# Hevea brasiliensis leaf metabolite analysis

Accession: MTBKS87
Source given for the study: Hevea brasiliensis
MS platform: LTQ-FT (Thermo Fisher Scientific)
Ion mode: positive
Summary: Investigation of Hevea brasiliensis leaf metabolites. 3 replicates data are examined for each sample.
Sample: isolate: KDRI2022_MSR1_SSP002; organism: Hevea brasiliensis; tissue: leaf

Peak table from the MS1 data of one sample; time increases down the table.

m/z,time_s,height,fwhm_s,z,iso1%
303.119,981,6.4e4,11,1,25
520.239,984,8.9e4,9,1,28
377.042,985,2.9e4,43,-,-
235.181,987,4.6e4,7,1,2
457.131,992,4.9e4,8,1,18
452.176,994,4.0e4,11,1,18
235.181,1000,5.1e4,7,-,-
380.032,1003,3.6e4,8,1,21
235.181,1005,7.5e4,23,1,18
457.132,1021,4.1e4,8,-,-
452.176,1021,3.2e4,10,-,-
380.032,1022,3.9e4,6,-,-
309.998,1029,3.3e4,7,-,-
309.998,1044,3.3e4,8,-,-
380.032,1047,4.0e4,26,-,-
235.181,1048,5.8e4,6,1,19
384.115,1061,4.8e4,8,1,18
378.035,1076,1.4e5,35,1,17
377.042,1076,3.2e4,43,-,-
235.181,1077,5.9e4,7,-,-
309.998,1084,3.0e4,6,-,-
397.111,1088,1.2e5,10,1,13
392.155,1088,6.9e4,8,1,17
459.081,1088,3.1e4,6,-,-
235.181,1090,7.9e4,94,1,15
380.032,1090,4.2e4,10,1,18
355.100,1090,3.9e4,6,1,13
235.177,1090,3.4e4,54,1,13
376.029,1090,3.3e4,190,-,-
235.181,1104,6.4e4,6,1,15
314.181,1106,3.3e4,5,-,-
319.136,1107,1.1e5,10,1,14
380.032,1107,4.1e4,20,-,-
376.029,1118,3.0e4,33,-,-
235.181,1119,5.9e4,7,-,-
309.998,1131,3.0e4,11,-,-
376.029,1134,3.3e4,10,-,-
380.032,1153,4.2e4,14,1,18
377.042,1169,2.9e4,30,-,-
235.181,1171,8.5e4,88,-,-
376.029,1171,3.2e4,66,-,-
235.181,1174,6.1e4,6,-,-
380.032,1196,3.9e4,14,-,-
378.035,1202,1.3e5,150,1,18
235.181,1202,6.5e4,6,-,-
491.116,1202,4.6e4,11,1,25
284.111,1202,4.5e4,9,-,-
486.161,1202,4.4e4,9,1,25
377.042,1202,3.1e4,25,-,-
380.032,1214,4.5e4,20,-,-
391.158,1228,5.6e4,10,1,14
386.202,1228,4.8e4,10,1,15
377.042,1228,2.9e4,8,-,-
383.131,1230,3.2e4,10,-,-
380.032,1232,4.7e4,34,1,22
609.272,1232,3.4e4,498,-,-
235.181,1233,9.1e4,51,1,15
235.181,1240,6.5e4,7,-,-
413.142,1256,4.8e4,10,1,13
595.250,1256,3.3e4,8,1,39
205.097,1257,4.9e4,10,1,14
205.098,1260,3.1e4,6,1,23
378.035,1269,1.3e5,27,-,-
235.181,1269,9.4e4,52,1,13
380.032,1269,5.0e4,42,1,18
235.181,1272,5.8e4,7,1,21
391.158,1292,7.2e4,9,1,14
386.202,1292,5.8e4,7,1,14
235.181,1294,5.7e4,7,1,21
308.001,1306,3.7e4,15,-,-
377.042,1313,3.1e4,11,-,-
579.150,1319,2.3e5,10,1,27
601.132,1319,4.2e4,9,1,28
579.128,1319,3.3e4,10,1,26
380.032,1333,4.4e4,19,-,-
235.181,1334,7.5e4,7,-,-
235.181,1338,8.6e4,42,1,15
380.032,1350,5.4e4,21,-,-
309.998,1350,5.1e4,66,1,11
377.042,1350,3.3e4,9,-,-
235.181,1364,6.1e4,7,-,-
308.001,1368,2.8e4,7,-,-
380.032,1378,4.7e4,32,-,-
773.214,1378,4.6e4,11,1,42
235.181,1384,8.0e4,8,1,3
376.029,1387,3.5e4,233,-,-
377.042,1389,2.9e4,39,1,9
579.128,1394,3.9e4,13,1,23
579.141,1394,3.3e4,12,1,25
579.150,1396,2.4e5,13,1,27
235.181,1397,6.7e4,7,-,-
344.134,1399,3.6e4,10,-,-
349.090,1399,3.6e4,9,-,-
463.158,1399,3.3e4,10,1,21
377.042,1399,3.3e4,17,-,-
339.107,1401,4.0e4,14,1,33
395.131,1406,4.0e4,10,1,20
439.158,1409,1.1e5,12,1,16
434.202,1409,4.0e4,10,1,25
867.214,1425,4.1e4,18,1,57
309.998,1433,4.5e4,24,-,-
377.042,1434,3.0e4,14,-,-
380.032,1445,4.9e4,20,1,17
291.086,1451,1.0e5,12,1,22
377.084,1452,5.3e4,11,-,-
355.102,1454,4.7e4,11,-,-
377.042,1462,3.0e4,15,-,-
509.174,1474,5.2e4,9,-,-
487.192,1474,3.2e4,9,-,-
504.219,1474,2.8e4,9,1,24
757.219,1476,4.9e4,9,1,26
380.032,1481,4.3e4,9,-,-
377.042,1488,3.6e4,14,-,-
309.998,1490,3.1e4,7,-,-
411.199,1491,3.4e4,7,1,15
393.079,1496,3.7e4,10,1,17
380.032,1503,5.4e4,19,1,23
376.029,1503,4.3e4,70,1,16
235.181,1510,7.3e4,7,1,25
380.032,1512,4.7e4,14,-,-
377.042,1512,3.6e4,18,-,-
379.039,1512,2.8e4,62,1,16
235.181,1522,7.9e4,7,-,-
380.032,1523,5.1e4,13,-,-
393.079,1525,5.9e4,13,1,17
388.124,1525,4.7e4,14,1,18
469.168,1527,4.1e4,13,1,19
395.131,1533,3.4e4,9,1,18
561.194,1535,6.3e4,11,1,23
556.239,1535,4.4e4,11,1,24
235.181,1536,7.9e4,7,-,-
380.032,1536,5.3e4,12,-,-
377.042,1543,3.4e4,42,-,-
591.205,1547,2.8e4,19,1,20
387.201,1554,2.7e4,5,1,31
409.183,1555,6.8e4,12,1,21
380.032,1555,5.4e4,14,-,-
404.228,1555,3.5e4,12,1,32
451.124,1557,6.4e4,10,1,22
473.106,1557,3.5e4,8,1,22
409.110,1559,3.2e4,7,-,-
409.111,1564,1.1e5,8,1,23
561.194,1564,5.2e4,12,1,27
404.155,1564,5.0e4,10,1,13
380.032,1564,4.9e4,8,-,-
556.239,1564,4.7e4,10,1,27
591.205,1564,2.9e4,12,-,-
235.181,1565,9.3e4,13,-,-
405.173,1569,8.6e4,12,-,-
380.032,1569,6.0e4,10,-,-
400.218,1569,5.6e4,10,1,19
463.215,1569,3.0e4,12,1,20
379.039,1569,2.7e4,13,-,-
377.042,1577,3.7e4,24,-,-
339.108,1577,3.4e4,12,1,28
235.181,1582,7.1e4,7,-,-
380.032,1591,4.4e4,8,-,-
377.042,1597,3.3e4,30,-,-
235.181,1601,7.5e4,10,1,13
477.231,1608,2.8e4,7,1,20
380.032,1609,5.3e4,8,-,-
455.249,1609,3.4e4,11,1,13
235.180,1611,1.1e5,47,1,13
561.194,1614,1.6e5,10,1,29
556.239,1614,8.1e4,10,1,31
377.041,1622,3.9e4,8,-,-
339.107,1624,7.9e4,14,1,28
380.032,1624,5.2e4,26,1,20
235.177,1624,4.8e4,34,-,-
379.039,1624,2.7e4,56,-,-
411.199,1628,4.7e4,12,-,-
406.244,1628,3.8e4,9,-,-
377.042,1631,3.3e4,24,-,-
308.001,1638,4.4e4,8,-,-
510.179,1638,3.7e4,10,1,21
561.194,1645,1.8e5,10,1,24
235.181,1645,9.7e4,31,-,-
556.239,1645,9.1e4,10,1,28
563.210,1646,3.6e4,11,1,28
380.032,1652,5.1e4,8,-,-
377.042,1653,3.5e4,11,1,10
365.084,1663,3.5e4,10,1,14
235.181,1664,9.0e4,7,-,-
235.180,1669,1.1e5,18,-,-
377.042,1671,4.1e4,14,-,-
561.194,1672,5.7e4,13,1,29
556.239,1672,3.8e4,11,1,32
235.181,1682,9.3e4,7,-,-
627.156,1682,3.6e4,13,1,21
579.150,1684,4.6e4,12,1,28
563.210,1684,2.7e4,12,1,26
235.181,1687,1.1e5,55,-,-
235.181,1690,1.0e5,6,-,-
380.032,1690,5.3e4,14,1,22
377.042,1690,3.7e4,13,-,-
409.183,1697,3.3e4,5,1,23
377.041,1698,2.8e4,8,-,-
409.183,1700,7.3e4,8,1,22
235.181,1701,8.3e4,6,-,-
404.228,1701,4.1e4,13,1,24
